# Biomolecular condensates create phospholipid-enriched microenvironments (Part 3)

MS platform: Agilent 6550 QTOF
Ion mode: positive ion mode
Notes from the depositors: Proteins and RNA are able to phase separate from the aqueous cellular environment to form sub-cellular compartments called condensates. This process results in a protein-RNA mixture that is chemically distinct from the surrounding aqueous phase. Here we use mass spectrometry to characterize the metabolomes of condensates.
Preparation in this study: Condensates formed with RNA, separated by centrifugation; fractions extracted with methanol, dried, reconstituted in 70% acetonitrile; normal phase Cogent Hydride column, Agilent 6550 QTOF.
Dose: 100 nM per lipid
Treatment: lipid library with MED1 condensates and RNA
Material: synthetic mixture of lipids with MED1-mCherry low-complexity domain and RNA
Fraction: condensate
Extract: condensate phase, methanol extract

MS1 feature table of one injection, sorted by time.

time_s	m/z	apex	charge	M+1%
119	183.101	1.6e4	-	-
119	251.196	1.6e4	-	-
119	265.181	1.6e4	-	-
119	223.168	1.5e4	-	-
119	339.289	1.5e4	-	-
119	266.175	1.3e4	-	-
119	357.294	1.2e4	-	-
119	302.237	1.2e4	-	-
119	322.294	1.2e4	-	-
119	346.258	1.2e4	-	-
119	275.163	1.2e4	-	-
119	137.095	1.1e4	-	-
119	569.436	1.1e4	-	-
119	232.155	1.1e4	-	-
119	327.078	1.0e4	-	-
119	241.144	1.0e4	-	-
119	202.143	9.9e3	-	-
119	706.452	9.6e3	-	-
119	427.376	9.6e3	-	-
120	354.229	4.1e4	-	-
120	255.194	3.3e4	-	-
120	241.181	3.1e4	-	-
120	297.278	2.6e4	-	-
120	89.034	2.6e4	-	-
120	432.239	2.1e4	-	-
120	352.232	1.9e4	-	-
120	267.125	1.8e4	-	-
120	355.320	1.7e4	-	-
120	278.181	1.7e4	-	-
120	314.271	1.7e4	-	-
120	199.169	1.6e4	-	-
120	341.270	1.5e4	-	-
120	249.185	1.5e4	-	-
120	286.239	1.4e4	-	-
120	239.199	1.4e4	-	-
120	255.125	1.4e4	-	-
120	254.212	1.3e4	-	-
120	198.185	1.2e4	-	-
120	243.123	1.2e4	-	-
120	253.143	1.2e4	-	-
120	220.142	1.2e4	-	-
120	383.352	1.2e4	-	-
120	265.214	1.1e4	-	-
120	165.090	1.1e4	-	-
120	254.141	1.1e4	-	-
120	309.279	1.1e4	-	-
120	295.262	1.1e4	-	-
120	356.318	1.0e4	-	-
120	302.198	1.0e4	-	-
120	298.199	9.7e3	-	-
120	235.130	9.5e3	-	-
120	369.254	9.4e3	-	-
120	583.414	8.8e3	-	-
121	212.164	3.8e4	-	-
121	312.190	3.4e4	-	-
121	675.467	3.1e4	-	-
121	355.286	1.5e4	-	-
121	358.172	1.2e4	-	-
121	270.170	1.0e4	-	-
121	284.174	1.0e4	-	-
122	381.986	4.3e4	-	-
122	186.112	1.7e4	-	-
122	341.196	1.6e4	-	-
122	89.070	1.5e4	-	-
122	256.194	9.9e3	-	-
122	301.141	8.8e3	-	-
123	276.195	3.9e4	-	-
123	236.128	1.9e4	-	-
123	148.060	1.4e4	-	-
123	214.121	1.2e4	-	-
123	285.134	1.1e4	-	-
123	224.129	1.0e4	-	-
123	305.269	1.0e4	-	-
123	385.332	9.5e3	-	-
123	123.044	9.0e3	-	-
124	313.273	3.0e4	-	-
124	660.491	2.7e4	1	43
124	832.635	2.3e4	1	56
124	536.415	1.5e4	-	-
124	250.131	1.2e4	-	-
124	529.414	1.2e4	-	-
124	414.294	9.8e3	-	-
124	219.174	9.4e3	-	-
124	395.387	9.2e3	-	-
124	604.472	8.9e3	-	-
124	323.295	8.7e3	-	-
125	227.182	3.6e4	-	-
125	367.991	1.5e4	-	-
125	219.103	1.3e4	-	-
125	684.562	1.1e4	-	-
125	308.282	1.0e4	-	-
125	114.091	9.6e3	-	-
125	261.167	8.2e3	-	-
126	934.641	1.6e4	1	66
126	585.431	1.4e4	-	-
126	289.141	1.3e4	-	-
126	656.530	1.1e4	-	-
126	629.503	1.1e4	-	-
126	287.126	8.6e3	-	-
126	642.514	8.3e3	-	-
126	252.240	7.5e3	-	-
127	341.305	2.2e4	-	-
127	279.131	9.9e3	-	-
127	337.313	7.9e3	-	-
128	218.102	3.1e4	-	-
128	346.010	2.2e4	-	-
128	369.336	1.3e4	-	-
128	166.096	9.5e3	-	-
129	728.588	2.0e4	1	47
129	413.362	6.1e3	-	-
130	239.155	1.6e4	-	-
130	191.092	1.5e4	-	-
130	354.286	1.3e4	-	-
130	558.425	1.0e4	-	-
130	156.954	8.3e3	-	-
130	273.207	8.3e3	-	-
130	686.541	7.9e3	-	-
131	904.693	3.4e4	-	-
131	383.983	1.5e4	-	-
131	678.479	1.1e4	-	-
131	191.103	1.0e4	-	-
132	122.096	2.0e4	-	-
132	331.281	1.2e4	-	-
132	288.216	8.7e3	-	-
132	155.081	8.2e3	-	-
133	220.169	4.0e4	1	24
133	718.532	2.5e4	1	44
133	700.557	1.6e4	-	-
133	202.107	1.3e4	-	-
133	573.440	1.1e4	-	-
133	646.494	9.6e3	-	-
133	322.315	8.3e3	-	-
133	230.117	8.1e3	-	-
133	185.153	7.6e3	-	-
133	269.976	7.0e3	-	-
133	230.140	6.6e3	-	-
133	35.058	6.6e3	-	-
134	804.604	2.9e4	1	47
134	224.165	1.9e4	-	-
134	905.696	1.8e4	-	-
134	328.210	1.8e4	-	-
134	176.092	9.7e3	-	-
134	488.410	8.8e3	-	-
134	922.010	8.7e3	-	-
134	268.015	6.8e3	-	-
135	158.082	1.5e4	-	-
135	673.529	1.4e4	-	-
135	313.983	1.3e4	-	-
135	461.363	1.0e4	-	-
135	233.190	8.6e3	-	-
135	64.015	8.0e3	-	-
135	376.341	7.5e3	-	-
135	242.184	7.2e3	-	-
136	359.315	1.6e4	-	-
136	369.251	8.1e3	-	-
136	100.075	7.3e3	-	-
137	521.164	4.2e4	1	29
137	172.097	3.1e4	-	-
137	791.590	1.7e4	-	-
137	192.175	1.7e4	-	-
137	543.146	1.2e4	-	-
137	174.076	1.1e4	-	-
137	394.313	1.1e4	-	-
137	507.148	9.0e3	-	-
138	738.528	2.5e4	1	45
138	747.519	1.8e4	1	47
138	721.504	1.4e4	-	-
138	752.543	9.8e3	-	-
139	740.544	4.7e4	1	44
139	764.545	3.6e4	1	45
139	749.533	3.0e4	1	48
139	745.500	1.5e4	-	-
139	292.154	1.4e4	-	-
139	267.065	1.3e4	-	-
139	704.523	9.5e3	-	-
139	761.535	9.2e3	-	-
140	563.504	4.2e4	1	41
140	168.011	4.0e4	-	-
140	775.551	4.0e4	-	-
140	589.519	3.1e4	1	46
140	419.256	1.9e4	-	-
140	723.515	1.7e4	-	-
140	222.148	1.6e4	-	-
140	771.515	1.5e4	-	-
140	797.531	1.5e4	-	-
140	530.224	1.4e4	-	-
140	722.506	1.3e4	-	-
140	591.533	1.3e4	-	-
140	346.346	1.3e4	-	-
140	372.347	1.1e4	-	-
140	735.520	1.0e4	-	-
140	446.073	9.2e3	-	-
140	523.474	8.7e3	-	-
141	502.193	3.1e4	1	28
141	304.300	3.0e4	1	30
141	209.166	2.4e4	-	-
141	239.158	1.5e4	-	-
141	287.194	1.5e4	-	-
141	134.081	1.2e4	-	-
141	580.442	8.2e3	-	-
